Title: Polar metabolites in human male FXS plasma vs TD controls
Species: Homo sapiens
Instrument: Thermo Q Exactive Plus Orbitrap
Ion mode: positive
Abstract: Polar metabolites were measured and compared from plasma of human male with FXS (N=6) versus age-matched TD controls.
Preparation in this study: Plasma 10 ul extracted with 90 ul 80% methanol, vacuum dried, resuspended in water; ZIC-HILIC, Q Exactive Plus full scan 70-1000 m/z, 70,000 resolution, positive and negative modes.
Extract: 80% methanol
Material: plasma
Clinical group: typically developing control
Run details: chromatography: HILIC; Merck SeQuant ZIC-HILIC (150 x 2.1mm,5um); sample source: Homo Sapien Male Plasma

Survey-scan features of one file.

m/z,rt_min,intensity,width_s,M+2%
255.097,8.20,5.3e5,18,-
218.128,8.20,4.6e5,13,-
980.276,8.20,4.6e5,10,-
110.060,8.20,4.5e5,26,-
193.097,8.20,3.3e5,18,-
183.079,8.20,2.1e5,37,-
225.087,8.20,1.9e5,18,-
294.060,8.20,1.7e5,14,-
210.072,8.20,1.6e5,18,-
226.049,8.20,1.5e5,14,-
231.153,8.20,1.4e5,10,-
112.076,8.20,1.4e5,16,-
254.149,8.20,1.3e5,44,-
119.084,8.20,9.2e4,16,-
85.029,8.23,4.6e5,16,-
80.050,8.23,4.2e5,17,-
986.053,8.23,3.4e5,16,-
173.092,8.23,3.3e5,16,-
881.947,8.23,3.2e5,18,-
181.097,8.23,3.1e5,30,-
236.139,8.23,2.9e5,11,-
112.039,8.23,2.8e5,16,-
180.113,8.23,2.5e5,17,-
85.042,8.23,2.5e5,11,-
882.046,8.23,2.4e5,16,-
148.004,8.23,2.2e5,9,-
191.040,8.23,2.0e5,16,-
156.065,8.23,1.9e5,14,-
167.081,8.23,1.7e5,33,-
167.048,8.23,1.7e5,16,-
140.071,8.23,1.5e5,34,-
293.145,8.23,1.5e5,10,-
282.202,8.23,1.5e5,7,-
222.181,8.23,1.4e5,31,-
277.166,8.23,1.3e5,7,-
306.181,8.23,1.3e5,13,-
95.013,8.23,1.0e5,10,-
121.076,8.23,1.0e5,8,-
225.123,8.25,2.9e5,13,-
79.042,8.25,2.7e5,20,-
142.134,8.25,2.2e5,48,-
331.092,8.25,2.1e5,13,-
160.108,8.25,1.6e5,13,-
83.050,8.25,1.4e5,18,-
120.081,8.25,1.2e5,20,-
82.066,8.25,1.2e5,18,-
225.053,8.27,3.6e5,16,-
191.186,8.27,2.8e5,44,-
111.044,8.27,2.2e5,27,-
146.980,8.27,1.9e5,43,-
213.142,8.27,1.6e5,7,-
209.149,8.27,1.2e5,13,-
206.128,8.27,1.1e5,13,-
112.051,8.27,1.1e5,14,-
142.105,8.27,9.5e4,13,-
128.118,8.30,6.2e5,45,-
147.064,8.30,2.9e5,14,-
201.123,8.30,2.8e5,16,-
576.193,8.30,2.6e5,6,-
130.040,8.30,2.4e5,11,-
210.123,8.30,2.2e5,18,-
273.108,8.30,2.2e5,14,-
381.079,8.30,1.9e5,14,-
184.108,8.30,1.9e5,44,-
196.144,8.30,1.8e5,11,-
195.122,8.30,1.5e5,54,-
248.233,8.30,1.5e5,45,-
166.086,8.30,1.3e5,18,-
199.108,8.30,1.2e5,16,-
106.099,8.30,1.2e5,6,-
230.140,8.30,1.0e5,16,-
214.118,8.30,1.0e5,9,-
228.134,8.30,1.0e5,14,-
87.056,8.32,4.6e5,13,-
144.982,8.32,4.1e5,41,-
179.154,8.32,2.8e5,16,-
147.091,8.32,2.5e5,11,-
316.190,8.32,2.0e5,10,-
116.034,8.32,1.6e5,10,-
237.123,8.32,1.6e5,13,-
123.092,8.32,1.5e5,54,-
94.065,8.32,1.2e5,31,-
228.232,8.32,1.1e5,26,-
257.113,8.32,9.8e4,7,-
241.154,8.32,7.7e4,9,-
456.059,8.34,2.9e5,7,-
178.134,8.34,2.1e5,18,-
360.149,8.34,1.4e5,9,-
126.074,8.34,1.1e5,11,-
477.113,8.37,5.6e5,11,-
547.119,8.37,3.1e5,9,-
198.079,8.37,1.1e5,10,-
141.051,8.37,8.4e4,9,-
758.568,8.39,5.2e5,31,-
463.098,8.39,2.6e5,9,-
703.573,8.39,2.2e5,20,-
237.087,8.39,1.7e5,7,-
197.092,8.39,1.6e5,14,-
782.568,8.39,1.6e5,11,-
222.116,8.39,1.5e5,9,-
239.106,8.41,5.5e5,10,-
317.084,8.41,2.8e5,7,-
164.067,8.41,2.7e5,53,-
277.062,8.41,2.5e5,7,-
786.599,8.41,2.4e5,47,-
254.102,8.41,1.5e5,9,-
89.071,8.41,7.2e4,7,-
307.113,8.44,1.9e5,7,-
88.039,8.44,1.4e5,21,-
133.076,8.44,1.2e5,41,-
676.056,8.46,6.2e5,11,-
219.097,8.46,5.9e5,11,-
464.082,8.46,2.2e5,8,-
77.801,8.46,1.5e5,11,-
293.061,8.49,6.5e5,11,-
293.256,8.49,3.4e5,14,-
186.539,8.49,3.2e5,13,-
845.073,8.49,2.7e5,17,-
175.031,8.49,2.1e5,16,-
171.959,8.51,5.1e5,16,-
73.452,8.51,5.0e5,8,-
451.044,8.51,4.1e5,13,-
828.098,8.51,3.3e5,10,-
214.518,8.51,3.2e5,10,-
669.070,8.51,2.9e5,8,-
353.046,8.51,2.0e5,7,-
515.036,8.53,6.3e5,11,-
339.034,8.53,6.1e5,14,-
359.023,8.53,5.5e5,8,-
310.070,8.53,5.2e5,13,-
82.760,8.53,5.1e5,14,-
623.135,8.53,4.4e5,14,-
699.028,8.53,4.0e5,14,-
73.565,8.53,3.9e5,8,-
266.081,8.53,3.3e5,16,-
284.092,8.53,3.1e5,13,-
305.065,8.53,2.9e5,13,-
265.513,8.53,2.7e5,10,-
398.509,8.53,2.6e5,10,-
134.045,8.53,2.5e5,11,-
271.024,8.53,1.8e5,11,-
71.678,8.53,1.7e5,11,-
140.000,8.53,1.6e5,10,-
277.198,8.53,1.5e5,28,-
975.140,8.56,6.0e5,10,-
818.111,8.56,5.7e5,7,-
114.055,8.56,5.5e5,28,-
205.512,8.56,5.2e5,8,-
683.062,8.56,4.3e5,13,-
680.054,8.56,3.9e5,13,-
235.031,8.56,3.4e5,13,-
488.074,8.56,3.3e5,11,-
244.999,8.56,3.2e5,8,-
991.620,8.56,3.0e5,11,-
435.067,8.56,2.5e5,16,-
77.801,8.56,2.3e5,11,-
125.985,8.56,2.0e5,10,-
146.043,8.56,1.4e5,14,-
376.064,8.58,4.7e5,13,-
507.047,8.58,3.1e5,11,-
818.611,8.58,2.2e5,10,-
331.239,8.58,2.1e5,13,-
212.986,8.58,1.9e5,14,-
436.087,8.60,5.3e5,13,-
88.040,8.60,3.7e5,8,-
180.044,8.60,2.2e5,14,-
478.098,8.65,4.4e5,10,-
88.040,8.65,3.7e5,7,-
153.077,8.65,3.0e5,10,-
177.102,8.65,1.7e5,16,-
161.128,8.65,1.1e5,11,-
76.040,8.67,3.8e5,13,-
703.574,8.67,2.4e5,13,-
206.025,8.67,2.3e5,16,-
959.494,8.67,1.9e5,7,-
214.099,8.67,1.1e5,23,-
102.055,8.70,6.3e5,14,-
959.437,8.70,2.9e5,17,-
107.061,8.70,2.2e5,43,-
760.582,8.70,2.0e5,28,-
784.583,8.70,1.7e5,21,-
186.196,8.70,1.0e5,16,-
277.062,8.72,1.5e5,70,-
979.941,8.72,1.5e5,7,-
782.568,8.72,1.4e5,27,-
191.102,8.72,1.2e5,30,-
135.067,8.72,1.0e5,7,-
124.076,8.72,8.7e4,98,-
959.381,8.74,3.2e5,7,-
685.048,8.74,3.0e5,16,-
249.108,8.74,1.9e5,11,-
932.262,8.74,1.8e5,7,-
506.140,8.74,1.7e5,10,-
164.092,8.74,1.6e5,18,-
687.045,8.74,1.5e5,16,-
787.603,8.74,1.2e5,36,-
689.044,8.74,1.1e5,11,-
393.057,8.74,8.9e4,14,-
119.086,8.74,7.0e4,10,-
869.897,8.77,2.3e5,23,-
